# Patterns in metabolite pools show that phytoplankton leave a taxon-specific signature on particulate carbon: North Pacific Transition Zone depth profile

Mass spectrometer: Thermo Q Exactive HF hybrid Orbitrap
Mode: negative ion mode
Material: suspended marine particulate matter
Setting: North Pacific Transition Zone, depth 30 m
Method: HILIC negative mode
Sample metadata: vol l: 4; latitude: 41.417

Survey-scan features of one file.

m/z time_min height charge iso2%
64.000 21.01 1.8e5 - -
80.011 21.01 1.3e5 - -
61.009 21.03 1.8e5 - -
119.024 21.03 1.2e5 - -
186.078 21.03 1.1e5 - -
128.035 21.04 1.0e5 - -
148.051 21.06 5.6e5 - -
122.035 21.06 5.5e5 - -
249.977 21.06 1.9e5 - -
129.055 21.06 1.8e5 - -
166.062 21.06 1.5e5 - -
113.035 21.06 1.5e5 - -
146.072 21.06 1.1e5 - -
223.798 21.06 9.5e4 - -
227.556 21.08 2.6e5 - -
199.170 21.11 1.1e5 - -
61.009 21.14 1.5e5 - -
178.062 21.17 9.1e4 - -
61.027 21.19 3.6e5 - -
163.062 21.20 4.0e5 - -
131.035 21.20 3.9e5 - -
157.051 21.20 3.2e5 - -
133.051 21.20 2.7e5 - -
121.040 21.20 2.3e5 - -
61.007 21.20 2.2e5 - -
93.008 21.20 2.2e5 - -
60.975 21.20 2.0e5 - -
61.037 21.20 1.7e5 - -
119.024 21.20 1.5e5 - -
161.046 21.20 1.4e5 - -
190.073 21.20 1.3e5 - -
105.935 21.22 2.9e5 - -
227.558 21.22 2.1e5 - -
159.067 21.23 2.6e5 - -
162.067 21.23 2.4e5 - -
177.078 21.23 2.1e5 - -
138.066 21.23 1.9e5 - -
147.067 21.23 1.8e5 - -
172.062 21.23 1.5e5 - -
118.903 21.25 1.4e5 - -
143.071 21.25 1.2e5 - -
60.979 21.30 2.6e5 - -
157.015 21.30 1.5e5 - -
235.905 21.31 1.4e5 - -
196.935 21.31 1.4e5 - -
138.019 21.33 1.5e5 - -
204.913 21.34 1.8e5 - -
107.933 21.34 1.1e5 - -
61.027 21.36 3.5e5 - -
117.018 21.36 1.1e5 - -
87.019 21.36 9.9e4 - -
116.906 21.38 1.5e5 - -
394.852 21.41 1.9e5 - -
178.934 21.42 1.4e5 - -
288.888 21.44 1.8e5 - -
143.071 21.44 1.2e5 - -
173.083 21.44 9.7e4 - -
244.906 21.45 2.6e5 - -
118.903 21.45 1.2e5 - -
171.067 21.47 2.4e5 - -
147.067 21.47 2.1e5 - -
60.974 21.47 1.6e5 - -
100.039 21.47 1.2e5 - -
112.998 21.47 1.1e5 - -
107.024 21.49 5.8e5 - -
134.035 21.49 5.7e5 - -
66.009 21.49 5.3e5 - -
110.035 21.49 4.6e5 - -
97.040 21.49 4.4e5 - -
131.036 21.49 4.2e5 - -
98.024 21.49 4.2e5 - -
93.008 21.49 4.2e5 - -
95.024 21.49 4.1e5 - -
125.035 21.49 3.9e5 - -
124.051 21.49 3.8e5 - -
99.019 21.49 3.7e5 - -
130.040 21.49 3.7e5 - -
108.019 21.49 3.7e5 - -
65.997 21.49 3.6e5 - -
82.040 21.49 3.4e5 - -
175.062 21.49 3.4e5 - -
118.040 21.49 3.0e5 - -
111.055 21.49 2.8e5 - -
149.046 21.49 2.7e5 - -
69.008 21.49 2.6e5 - -
76.987 21.49 2.6e5 - -
137.035 21.49 2.4e5 - -
121.040 21.49 2.4e5 - -
189.078 21.49 2.2e5 - -
164.046 21.49 2.2e5 - -
140.046 21.49 1.9e5 - -
94.029 21.49 1.8e5 - -
152.046 21.49 1.8e5 - -
186.078 21.49 1.8e5 - -
90.009 21.49 1.6e5 - -
177.078 21.49 1.5e5 - -
113.035 21.49 1.5e5 - -
144.056 21.49 1.5e5 - -
96.008 21.49 1.3e5 - -
160.051 21.49 1.1e5 - -
61.017 21.50 6.4e5 - -
226.054 21.50 1.3e5 - -
291.896 21.54 2.7e5 - -
88.039 21.54 9.4e4 - -
171.138 21.55 1.5e5 - -
249.977 21.55 1.2e5 - -
129.091 21.57 1.3e5 - -
456.836 21.57 1.1e5 - -
125.899 21.58 3.6e5 - -
184.007 21.58 9.6e4 - -
60.980 21.60 2.0e5 - -
352.865 21.60 1.4e5 - -
138.019 21.60 1.0e5 - -
416.843 21.63 2.3e5 - -
364.874 21.63 1.5e5 - -
139.975 21.63 9.8e4 - -
344.878 21.64 2.4e5 - -
138.066 21.64 1.7e5 - -
226.054 21.64 1.6e5 - -
157.015 21.64 1.3e5 - -
60.974 21.66 2.0e5 - -
133.051 21.68 2.0e5 - -
397.860 21.68 1.4e5 - -
97.972 21.68 1.3e5 - -
119.024 21.69 1.5e5 - -
112.998 21.69 8.1e4 - -
132.867 21.71 4.3e5 - -
355.873 21.71 2.0e5 - -
408.856 21.72 2.7e5 - -
116.959 21.72 1.6e5 - -
117.018 21.72 1.3e5 - -
128.035 21.74 1.2e5 - -
96.008 21.77 1.6e5 - -
100.039 21.77 8.2e4 - -
60.957 21.80 3.8e5 - -
134.864 21.82 3.1e5 - -
136.862 21.82 2.0e5 - -
140.046 21.82 8.2e4 - -
61.004 21.83 2.4e5 - -
171.067 21.83 2.2e5 - -
93.008 21.83 2.0e5 - -
204.913 21.83 2.0e5 - -
149.046 21.83 1.6e5 - -
189.078 21.83 1.5e5 - -
283.265 21.83 1.1e5 - -
310.878 21.86 2.6e5 - -
61.009 21.86 2.5e5 - -
178.934 21.86 1.7e5 - -
61.037 21.86 1.5e5 - -
244.906 21.88 3.7e5 - -
125.899 21.89 5.1e5 - -
152.977 21.89 2.7e5 - -
350.871 21.89 2.2e5 - -
291.896 21.89 1.7e5 - -
185.971 21.91 2.0e5 - -
451.879 21.92 2.9e5 - -
248.914 21.92 2.1e5 - -
614.804 21.94 4.1e5 - -
61.027 21.94 3.8e5 - -
409.887 21.94 3.2e5 - -
666.784 21.94 3.1e5 - -
564.792 21.94 2.9e5 - -
493.869 21.94 2.5e5 - -
118.941 21.94 1.3e5 - -
354.860 21.95 5.9e5 - -
495.843 21.95 5.3e5 - -
394.852 21.95 5.0e5 - -
222.915 21.95 4.4e5 - -
705.798 21.95 3.7e5 - -
328.898 21.95 3.6e5 - -
315.402 21.95 2.9e5 - -
555.809 21.95 2.4e5 - -
397.861 21.95 2.4e5 - -
330.881 21.95 2.0e5 - -
432.371 21.95 1.7e5 - -
208.921 21.95 1.6e5 - -
186.972 21.95 1.4e5 - -
